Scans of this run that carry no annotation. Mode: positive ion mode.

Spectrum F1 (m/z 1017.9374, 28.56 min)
- DOMINANT: 369.3790,647.6523,649.6522
- INTERMEDIATE: 493.5005,565.5472
- MINOR: 729.7166,737.7548

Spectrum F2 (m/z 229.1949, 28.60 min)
- DOMINANT: 119.0940,121.1324,133.0829,135.1298,145.1796,147.1032,159.1143,173.1433,187.2306,201.1772

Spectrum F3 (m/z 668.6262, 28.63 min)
- DOMINANT: 283.3029,369.4103,370.3820,371.3781
- INTERMEDIATE: 610.5762,650.7345,651.7012
- MINOR: 530.4078

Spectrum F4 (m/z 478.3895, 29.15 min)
- DOMINANT: 418.1927,460.3852,461.2837,478.3931
- INTERMEDIATE: 393.0544,419.2035,420.1461,421.2316,443.2792,459.5620

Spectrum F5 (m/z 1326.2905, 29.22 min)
- DOMINANT: 513.2205,618.5784,644.6347,675.7918,751.6138,1267.3724,1272.1760,1296.3645,1297.3486,1309.9064

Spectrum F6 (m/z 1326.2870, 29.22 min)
- DOMINANT: 399.7109,673.8603,674.6721,675.6601,677.8461,725.5219,1045.5182,1070.1008,1266.3284,1282.3467

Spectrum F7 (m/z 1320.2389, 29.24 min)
- DOMINANT: 455.2512,554.2331,1099.9769,1103.5682,1192.3989,1207.9399,1264.2108,1264.9692,1283.7589,1302.3259

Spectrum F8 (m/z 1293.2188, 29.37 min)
- DOMINANT: 1041.8235,1205.3463,1231.4231,1233.3546,1235.4789,1239.1014,1257.3971,1274.8129,1275.4158,1276.1431

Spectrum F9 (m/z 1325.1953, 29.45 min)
- DOMINANT: 1042.8418,1107.6689,1206.2762,1239.9618,1267.3859,1280.9368,1289.7196,1295.0758,1307.2574,1307.9370

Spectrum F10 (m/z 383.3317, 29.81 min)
- DOMINANT: 383.3345
- INTERMEDIATE: 365.2303
- MINOR: 157.1095,163.1108,247.2492,253.0792,295.1444,323.1941,327.1138,366.1570

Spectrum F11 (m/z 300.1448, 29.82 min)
- DOMINANT: 282.0645,283.1317,300.1486
- INTERMEDIATE: 199.1100,200.1295,240.1968,255.9064,258.2663
- MINOR: 242.1151,254.1854

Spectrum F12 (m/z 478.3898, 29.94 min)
- DOMINANT: 418.2381,419.1596,443.3089,460.3441,461.3721
- INTERMEDIATE: 391.3524,393.2667,420.2743,421.2275,459.4312

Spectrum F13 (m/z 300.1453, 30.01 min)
- DOMINANT: 199.1821,200.2097,240.2012,282.2313,283.2049
- INTERMEDIATE: 243.1006,244.1552,258.1323,265.3087,272.2476

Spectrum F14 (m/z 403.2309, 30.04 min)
- DOMINANT: 283.2895,284.2644
- INTERMEDIATE: 329.1892,385.3078
- MINOR: 343.1655,384.3528

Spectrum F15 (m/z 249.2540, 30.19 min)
- DOMINANT: 118.1154,132.1332
- INTERMEDIATE: 231.1410

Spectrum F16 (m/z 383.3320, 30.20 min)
- DOMINANT: 327.1348,365.3675
- INTERMEDIATE: 239.1886,247.2736,251.1335,253.1630,295.2184,323.2263,325.3073,337.3235

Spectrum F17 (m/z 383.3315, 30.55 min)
- DOMINANT: 365.2551
- INTERMEDIATE: 123.0342,157.0737,163.1404,247.2924,253.0987,295.2426,323.1415,325.2581,327.0971

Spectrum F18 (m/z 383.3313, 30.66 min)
- DOMINANT: 365.2914
- INTERMEDIATE: 123.0899,163.1415,239.2602,247.2367,253.1824,271.1962,295.2632,323.2437,327.1533

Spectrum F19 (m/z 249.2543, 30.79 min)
- DOMINANT: 118.1214,132.1170
- INTERMEDIATE: 231.1505

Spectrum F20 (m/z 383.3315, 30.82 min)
- DOMINANT: 323.1866,327.1193,365.3188
- INTERMEDIATE: 123.1444,163.1653,239.2481,253.1422,271.3047,295.2633,325.2357

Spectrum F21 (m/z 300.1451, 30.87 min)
- DOMINANT: 199.0697,200.0872,282.2268,283.1845
- INTERMEDIATE: 212.2084,240.2445,254.1657,258.2253,264.2712,265.3340

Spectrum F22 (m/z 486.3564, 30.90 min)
- DOMINANT: 167.8575,189.1928,205.0460,214.0169,221.9287,283.2658,301.2155,337.1653,381.3844,406.7431

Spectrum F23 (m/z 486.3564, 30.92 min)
- DOMINANT: 399.2579,468.4483,469.4187
- INTERMEDIATE: 401.1331,426.1302,428.1911,440.3586,450.2680,451.3654,467.6734

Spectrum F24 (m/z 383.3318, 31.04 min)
- DOMINANT: 383.3372
- INTERMEDIATE: 323.1436,327.0992,365.2693
- MINOR: 239.1755,247.2451,253.2288,295.0994,337.1667,364.6510

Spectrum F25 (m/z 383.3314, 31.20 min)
- DOMINANT: 365.2801
- INTERMEDIATE: 163.1394,247.3012,253.2274,295.2177,301.1893,309.2114,323.2168,325.2471,327.1603

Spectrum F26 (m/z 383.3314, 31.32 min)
- DOMINANT: 323.1870,365.2888
- INTERMEDIATE: 157.1273,239.1317,247.3098,253.1127,295.2285,301.1851,325.2396,327.0659

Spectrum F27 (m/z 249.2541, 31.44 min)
- DOMINANT: 118.1031,132.0905
- INTERMEDIATE: 231.1592

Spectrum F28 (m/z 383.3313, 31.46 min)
- DOMINANT: 365.2385
- INTERMEDIATE: 157.1513,239.2436,247.3039,253.1898,295.1437,301.1757,309.2778,323.2055,327.1766

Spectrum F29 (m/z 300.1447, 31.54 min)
- DOMINANT: 199.0899,200.0956,240.2332,282.1383,283.1216
- INTERMEDIATE: 241.1451,254.1720,258.2152,259.0223,272.2606

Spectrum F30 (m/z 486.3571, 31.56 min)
- DOMINANT: 95.8961,119.0675,265.1407,278.9715,283.2625,329.1765,354.1880,361.9275,399.7551,425.1487

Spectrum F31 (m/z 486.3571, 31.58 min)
- DOMINANT: 399.1984,468.4245,469.3419,486.3623
- INTERMEDIATE: 401.1310,426.3446,428.0941,450.3320,451.3029,477.6765

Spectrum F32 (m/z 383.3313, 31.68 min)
- DOMINANT: 323.2282,365.2960
- INTERMEDIATE: 157.1213,225.1974,253.1510,295.1661,301.2391,309.1435,325.2661,327.1189

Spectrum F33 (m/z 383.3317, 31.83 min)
- DOMINANT: 327.1233,365.3191
- INTERMEDIATE: 157.1125,239.2130,247.2431,253.1720,295.1593,301.2872,323.1989,325.1936

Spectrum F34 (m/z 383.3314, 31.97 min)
- DOMINANT: 365.2924
- INTERMEDIATE: 157.1988,163.1468,247.2965,253.1408,295.2458,301.2884,323.1814,325.2472,327.1615

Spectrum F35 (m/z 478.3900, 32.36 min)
- DOMINANT: 418.3001,419.2014,460.3572,461.2560,478.3938
- INTERMEDIATE: 417.3913,420.1017,421.1324,443.3167,459.4259

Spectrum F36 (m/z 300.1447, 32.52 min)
- DOMINANT: 199.0804,200.1501,282.1469,283.1407
- INTERMEDIATE: 211.2217,226.1641,240.2110,242.1801,254.2720,258.3210

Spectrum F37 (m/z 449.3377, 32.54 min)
- DOMINANT: 431.2215,449.3416
- INTERMEDIATE: 141.1603,239.0674,291.1734,335.1606,389.2353,391.2509,413.2126,432.2052

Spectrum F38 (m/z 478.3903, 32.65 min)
- DOMINANT: 460.3385,461.2480,478.3943
- INTERMEDIATE: 393.1101,418.2973,419.1819,420.1794,421.1881,443.1865,459.5141

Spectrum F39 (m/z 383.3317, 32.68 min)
- DOMINANT: 383.3373
- INTERMEDIATE: 323.1473,365.2761
- MINOR: 157.0901,163.1245,253.1222,295.2653,325.2291,327.1331,366.2384

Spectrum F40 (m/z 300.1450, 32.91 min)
- DOMINANT: 199.1297,200.0366,240.1639,282.1685,283.2065
- INTERMEDIATE: 242.0577,254.2291,258.2320,264.0999,265.2417

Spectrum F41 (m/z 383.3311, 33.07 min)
- DOMINANT: 365.2606
- INTERMEDIATE: 123.0869,157.0157,247.2923,253.2447,295.2179,323.1733,325.2330,327.0916,366.3109

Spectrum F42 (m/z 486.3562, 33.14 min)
- DOMINANT: 137.9248,229.8972,262.0133,265.1413,281.1347,291.8768,323.7438,354.2014

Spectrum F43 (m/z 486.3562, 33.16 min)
- DOMINANT: 399.2888,468.3817,469.3545
- INTERMEDIATE: 401.0688,423.1634,426.3069,428.2900,450.2769,451.3368,467.4574

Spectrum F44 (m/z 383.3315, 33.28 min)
- DOMINANT: 327.1708,365.2320
- INTERMEDIATE: 157.0611,239.0912,253.1397,295.1988,301.2717,323.1732,325.2610,366.2865

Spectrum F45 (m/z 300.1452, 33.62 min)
- DOMINANT: 282.1452,283.1357,300.1426
- INTERMEDIATE: 199.0554,200.1337,240.2311,254.2315,258.3051
- MINOR: 242.1953,281.1955

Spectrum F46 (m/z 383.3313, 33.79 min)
- DOMINANT: 323.2087,365.3039
- INTERMEDIATE: 157.0880,163.1412,247.2300,253.1542,295.1788,325.1469,327.1031,337.2685

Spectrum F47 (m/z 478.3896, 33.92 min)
- DOMINANT: 418.3081,419.2782,443.2231,460.3846,461.3000,478.3953
- INTERMEDIATE: 393.1687,420.1390,421.2565,459.4961

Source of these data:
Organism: Homo sapiens
MS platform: LTQ Velos ETD
Study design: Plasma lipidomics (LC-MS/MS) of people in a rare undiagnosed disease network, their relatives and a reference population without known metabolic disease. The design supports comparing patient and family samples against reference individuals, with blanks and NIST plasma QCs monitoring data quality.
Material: blood plasma
Method: LC-MS/MS lipidomics positive mode
Clinical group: reference population, no known metabolic disease
Title: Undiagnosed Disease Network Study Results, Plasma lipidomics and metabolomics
